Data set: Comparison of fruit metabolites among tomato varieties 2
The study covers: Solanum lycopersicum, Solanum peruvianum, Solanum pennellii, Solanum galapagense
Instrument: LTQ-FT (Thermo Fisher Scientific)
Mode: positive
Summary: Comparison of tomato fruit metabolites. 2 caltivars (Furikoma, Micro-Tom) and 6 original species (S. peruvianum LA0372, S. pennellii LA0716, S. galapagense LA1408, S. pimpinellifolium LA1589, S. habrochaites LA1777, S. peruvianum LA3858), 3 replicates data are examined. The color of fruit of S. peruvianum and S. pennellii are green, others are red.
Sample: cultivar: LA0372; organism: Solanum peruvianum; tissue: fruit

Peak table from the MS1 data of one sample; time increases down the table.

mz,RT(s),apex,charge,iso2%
376.038,1263,3.3e5,-,-
841.353,1263,6.4e4,-,-
235.181,1265,3.3e5,-,-
1062.514,1265,2.9e5,1,-
606.365,1265,2.9e5,1,-
531.760,1265,2.7e5,2,-
463.124,1265,1.9e5,1,-
595.167,1265,1.4e5,-,-
346.129,1267,5.9e4,-,-
235.180,1271,3.3e5,-,-
893.512,1279,6.9e4,-,-
675.334,1279,6.4e4,2,-
505.134,1285,1.6e5,1,-
1197.591,1289,7.4e4,1,24
235.181,1295,3.0e5,-,-
478.192,1297,9.1e4,-,-
376.038,1299,3.5e5,1,99
609.270,1299,6.0e4,-,-
235.181,1301,3.5e5,-,-
610.285,1304,1.1e5,-,-
507.150,1304,6.9e4,-,-
737.415,1307,1.7e5,-,-
773.953,1309,1.4e5,-,-
762.345,1309,9.3e4,-,-
967.691,1309,8.5e4,-,-
773.757,1311,1.0e5,-,-
142.098,1311,7.6e4,-,-
774.160,1313,4.3e5,-,-
773.962,1313,3.9e5,-,-
774.360,1313,3.3e5,-,-
967.454,1313,2.7e5,2,-
967.706,1313,2.4e5,-,-
774.561,1313,2.2e5,-,-
774.762,1313,1.5e5,-,-
966.955,1313,9.9e4,-,-
782.563,1313,8.9e4,-,-
782.763,1313,8.5e4,-,-
968.206,1313,7.8e4,-,-
782.963,1313,6.4e4,-,-
762.754,1314,1.2e6,1,-
762.954,1314,1.2e6,-,-
762.555,1314,1.1e6,1,-
953.195,1314,9.8e5,2,-
763.154,1314,8.8e5,-,-
952.945,1314,7.9e5,2,-
762.356,1314,6.0e5,-,-
763.355,1314,5.2e5,-,-
952.696,1314,3.8e5,-,-
1032.560,1314,1.2e5,1,-
1270.270,1314,5.7e4,3,-
740.136,1318,4.6e5,-,-
739.936,1318,4.5e5,-,-
924.924,1318,4.0e5,2,-
740.337,1318,3.5e5,-,-
924.674,1318,3.5e5,2,-
740.537,1318,2.5e5,-,-
924.424,1318,1.9e5,-,-
739.737,1318,1.8e5,-,-
740.739,1318,1.7e5,-,-
235.181,1320,3.2e5,-,-
1092.572,1321,3.6e5,1,-
546.785,1321,2.8e5,2,-
636.414,1321,2.8e5,1,-
817.172,1321,2.3e5,-,-
1021.215,1321,1.0e5,2,-
555.298,1321,5.9e4,-,-
817.372,1323,3.0e5,-,-
817.572,1323,2.4e5,-,-
817.773,1323,1.8e5,-,-
1021.465,1323,1.5e5,-,-
817.973,1323,1.0e5,-,-
816.972,1323,9.4e4,-,-
1021.963,1323,7.3e4,-,-
805.967,1325,3.8e5,-,-
806.167,1325,3.2e5,-,-
805.767,1325,2.9e5,1,-
1007.208,1325,2.0e5,-,-
806.368,1325,1.9e5,-,-
1006.958,1325,1.7e5,2,-
806.568,1325,1.5e5,-,-
805.567,1325,1.2e5,-,-
1007.709,1325,9.1e4,-,-
1113.538,1327,1.9e5,2,-
1034.557,1334,2.6e6,1,18
578.406,1334,1.4e6,1,4
517.781,1334,1.3e6,2,-
526.295,1334,3.5e5,2,-
457.157,1334,2.2e5,1,-
578.396,1334,1.9e5,1,-
517.773,1334,1.7e5,2,-
872.507,1334,1.1e5,-,-
416.354,1334,1.0e5,-,-
436.755,1334,8.0e4,-,-
740.462,1334,7.9e4,-,-
142.098,1334,7.9e4,-,-
578.415,1336,5.9e4,-,-
1092.563,1338,7.2e4,-,-
546.784,1338,5.7e4,-,-
235.181,1340,3.7e5,-,-
378.035,1340,3.6e5,-,-
517.134,1341,2.5e5,1,-
379.039,1346,5.5e4,-,-
376.038,1350,3.8e5,-,-
461.144,1361,8.9e4,-,-
1069.537,1363,9.8e4,2,-
609.282,1365,3.7e5,-,-
235.181,1365,3.6e5,-,-
380.033,1365,1.1e5,-,-
491.155,1367,7.5e4,-,-
811.421,1374,8.4e4,1,-
609.270,1374,5.9e4,-,-
1136.550,1376,2.8e5,1,19
457.207,1376,2.3e5,1,-
568.778,1376,1.8e5,2,-
680.401,1376,1.6e5,-,-
540.613,1376,5.9e4,-,-
379.039,1376,5.7e4,1,-
235.181,1378,3.7e5,1,-
380.033,1378,1.1e5,-,-
142.098,1385,1.0e5,-,-
1085.746,1387,1.6e6,2,-
1085.498,1387,5.7e5,-,-
1447.340,1387,1.1e5,3,-
1086.711,1387,1.1e5,-,-
1086.029,1387,8.8e4,-,-
1086.962,1387,5.9e4,-,-
1086.001,1389,2.5e6,2,-
1086.219,1389,3.7e5,-,-
1086.466,1389,2.3e5,-,-
378.038,1389,2.3e5,-,-
142.098,1389,8.5e4,-,-
1447.581,1389,5.9e4,-,-
1447.249,1389,5.5e4,1,-
609.288,1391,2.6e5,-,-
1100.247,1400,2.5e5,1,-
1100.747,1400,1.6e5,-,-
1099.997,1400,1.6e5,2,-
1099.746,1400,7.3e4,-,-
235.181,1402,3.5e5,-,-
679.297,1408,3.2e5,1,-
457.207,1410,1.4e5,1,-
142.097,1410,6.7e4,-,-
540.612,1410,6.3e4,-,-
142.098,1414,5.5e4,-,-
235.180,1416,3.5e5,1,-
377.041,1422,6.1e4,-,-
380.033,1426,9.3e4,-,-
235.180,1437,3.6e5,-,-
142.097,1444,5.7e4,-,-
330.133,1452,1.8e5,1,-
142.097,1452,6.2e4,-,-
142.097,1463,5.9e4,-,-
609.270,1467,6.8e4,-,-
379.038,1478,5.9e4,-,-
235.180,1484,3.7e5,-,-
142.097,1484,5.9e4,-,-
1058.479,1486,1.3e5,1,-
602.332,1488,7.6e4,-,-
380.032,1496,1.2e5,1,-
224.186,1502,1.6e5,-,-
207.159,1502,9.7e4,-,-
252.217,1502,6.5e4,-,-
235.180,1510,3.4e5,-,-
235.180,1524,3.5e5,-,-
142.097,1560,5.5e4,-,-
235.180,1571,3.6e5,1,-
314.138,1571,2.2e5,1,-
314.139,1574,1.2e5,1,-
235.181,1576,3.3e5,-,-
142.097,1580,5.7e4,-,-
142.097,1595,5.7e4,-,-
235.180,1599,3.7e5,1,-
142.098,1603,5.7e4,-,-
236.184,1632,5.7e4,-,-
142.097,1638,5.5e4,-,-
235.181,1645,3.4e5,-,-
181.086,1659,5.6e4,-,-
235.181,1674,3.2e5,-,-
235.180,1692,3.6e5,-,-
236.184,1700,5.9e4,-,-
235.180,1731,3.7e5,1,-
540.611,1764,7.5e4,-,-
235.180,1772,3.7e5,-,-
211.096,1772,1.0e5,-,-
235.180,1796,3.8e5,1,-
236.184,1811,5.6e4,-,-
316.284,1821,1.6e5,1,-
235.180,1827,3.8e5,-,-
235.181,1833,3.4e5,-,-
235.181,1863,3.4e5,1,-
235.180,1871,3.8e5,1,-
236.184,1879,5.9e4,-,-
377.041,1886,6.8e4,-,-
318.300,1888,6.1e5,1,-
235.180,1888,3.9e5,1,-
236.184,1915,5.9e4,-,-
379.039,1927,5.8e4,-,-
235.180,1934,3.9e5,-,-
235.180,1942,3.4e5,-,-
235.180,1949,3.7e5,-,-
